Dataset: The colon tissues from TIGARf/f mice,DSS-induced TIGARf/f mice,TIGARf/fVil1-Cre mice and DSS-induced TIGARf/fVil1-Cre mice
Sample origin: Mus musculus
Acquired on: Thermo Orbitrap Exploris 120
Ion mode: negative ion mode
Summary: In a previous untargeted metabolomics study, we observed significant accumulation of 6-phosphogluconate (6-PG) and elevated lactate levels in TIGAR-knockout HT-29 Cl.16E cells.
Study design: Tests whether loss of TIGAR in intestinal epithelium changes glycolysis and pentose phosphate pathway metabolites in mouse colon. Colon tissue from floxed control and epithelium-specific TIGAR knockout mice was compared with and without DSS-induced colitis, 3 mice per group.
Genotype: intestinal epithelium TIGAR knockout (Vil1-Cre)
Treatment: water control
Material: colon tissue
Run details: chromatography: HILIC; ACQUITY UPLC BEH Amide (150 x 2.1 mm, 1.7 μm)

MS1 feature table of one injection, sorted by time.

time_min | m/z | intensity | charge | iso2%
5.68 | 287.994 | 2.4e5 | 1 | -
5.68 | 73.029 | 1.8e5 | - | -
5.68 | 101.024 | 1.0e6 | 1 | 5
5.68 | 75.009 | 4.4e5 | - | -
5.68 | 129.019 | 4.3e5 | - | -
5.68 | 120.032 | 3.5e5 | - | -
5.68 | 99.009 | 3.0e5 | - | -
5.68 | 119.035 | 2.5e5 | - | -
5.68 | 203.094 | 1.8e5 | 1 | -
5.68 | 86.025 | 1.5e5 | - | -
5.69 | 198.075 | 4.1e5 | - | -
5.69 | 88.004 | 2.9e5 | - | -
5.69 | 260.078 | 5.2e5 | 1 | -
5.69 | 71.014 | 4.4e5 | - | -
5.69 | 113.024 | 3.0e5 | - | -
5.69 | 161.046 | 2.4e5 | - | -
5.69 | 186.997 | 1.6e5 | - | -
5.69 | 170.046 | 1.4e5 | - | -
5.70 | 278.088 | 7.9e5 | - | -
5.70 | 140.035 | 3.0e5 | - | -
5.70 | 179.056 | 2.8e5 | - | -
5.70 | 201.049 | 2.1e5 | - | -
5.70 | 262.093 | 1.7e5 | - | -
5.70 | 196.994 | 1.5e5 | - | -
5.70 | 128.035 | 1.4e5 | - | -
5.70 | 498.355 | 3.5e5 | - | -
5.70 | 152.996 | 1.4e5 | - | -
5.71 | 111.020 | 3.4e5 | - | -
5.71 | 470.323 | 2.1e5 | 1 | -
5.71 | 116.973 | 1.5e5 | - | -
5.71 | 101.024 | 7.6e5 | - | -
5.71 | 299.006 | 2.5e5 | - | -
5.72 | 396.218 | 1.9e5 | - | -
5.72 | 162.940 | 2.6e5 | - | -
5.73 | 96.020 | 2.9e5 | - | -
5.73 | 151.018 | 1.6e5 | - | -
5.73 | 143.991 | 6.0e5 | - | -
5.74 | 139.026 | 9.4e5 | 1 | -
5.74 | 387.026 | 2.7e5 | 1 | -
5.74 | 179.997 | 2.2e5 | - | -
5.74 | 305.023 | 7.8e5 | 1 | -
5.74 | 166.029 | 2.8e5 | - | -
5.74 | 172.958 | 1.9e5 | - | -
5.75 | 154.947 | 1.8e5 | - | -
5.75 | 204.078 | 3.0e5 | 1 | -
5.75 | 341.083 | 2.5e5 | 1 | -
5.75 | 82.030 | 2.2e5 | - | -
5.75 | 325.089 | 1.9e5 | - | -
5.75 | 215.033 | 1.3e5 | - | -
5.76 | 112.986 | 7.9e5 | - | -
5.76 | 144.030 | 4.8e5 | - | -
5.76 | 224.959 | 3.4e5 | - | -
5.76 | 210.981 | 2.1e5 | - | -
5.76 | 221.984 | 1.8e5 | - | -
5.76 | 229.008 | 1.8e5 | - | -
5.76 | 398.123 | 1.5e5 | - | -
5.76 | 403.102 | 5.1e5 | - | -
5.76 | 580.971 | 3.6e5 | - | -
5.76 | 364.091 | 3.5e5 | - | -
5.76 | 387.107 | 3.0e5 | - | -
5.76 | 460.142 | 1.6e5 | - | -
5.76 | 491.155 | 1.5e5 | - | -
5.76 | 487.142 | 1.5e5 | - | -
5.76 | 332.077 | 1.3e5 | - | -
5.77 | 185.022 | 1.1e6 | - | -
5.77 | 126.020 | 6.1e5 | - | -
5.77 | 558.989 | 4.0e5 | - | -
5.77 | 145.014 | 3.8e5 | - | -
5.77 | 82.030 | 3.4e5 | - | -
5.77 | 288.974 | 3.2e5 | - | -
5.77 | 433.974 | 3.2e5 | - | -
5.77 | 272.008 | 2.9e5 | - | -
5.77 | 574.964 | 1.4e5 | - | -
5.77 | 684.003 | 2.0e5 | - | -
5.77 | 368.223 | 1.5e5 | - | -
5.77 | 896.077 | 4.1e5 | - | -
5.77 | 352.987 | 1.7e5 | - | -
5.78 | 537.007 | 7.1e5 | - | -
5.78 | 134.895 | 5.6e5 | - | -
5.78 | 106.981 | 3.4e5 | - | -
5.78 | 1021.091 | 2.9e5 | - | -
5.78 | 81.953 | 2.9e5 | - | -
5.78 | 411.993 | 2.8e5 | - | -
5.78 | 121.030 | 2.8e5 | - | -
5.78 | 165.019 | 2.7e5 | - | -
5.78 | 936.603 | 2.7e5 | 1 | -
5.78 | 662.022 | 2.6e5 | - | -
5.78 | 912.050 | 2.5e5 | - | -
5.78 | 539.004 | 2.1e5 | - | -
5.78 | 898.073 | 1.9e5 | - | -
5.78 | 194.906 | 1.6e5 | - | -
5.78 | 136.892 | 1.6e5 | - | -
5.78 | 874.597 | 1.5e5 | - | -
5.78 | 223.933 | 1.3e5 | - | -
5.78 | 125.004 | 8.9e5 | - | -
5.78 | 999.109 | 7.0e5 | 1 | 39
5.78 | 771.063 | 6.6e5 | 1 | 33
5.78 | 396.018 | 6.1e5 | - | -
5.78 | 122.976 | 4.8e5 | - | -
5.78 | 787.036 | 4.0e5 | 1 | 43
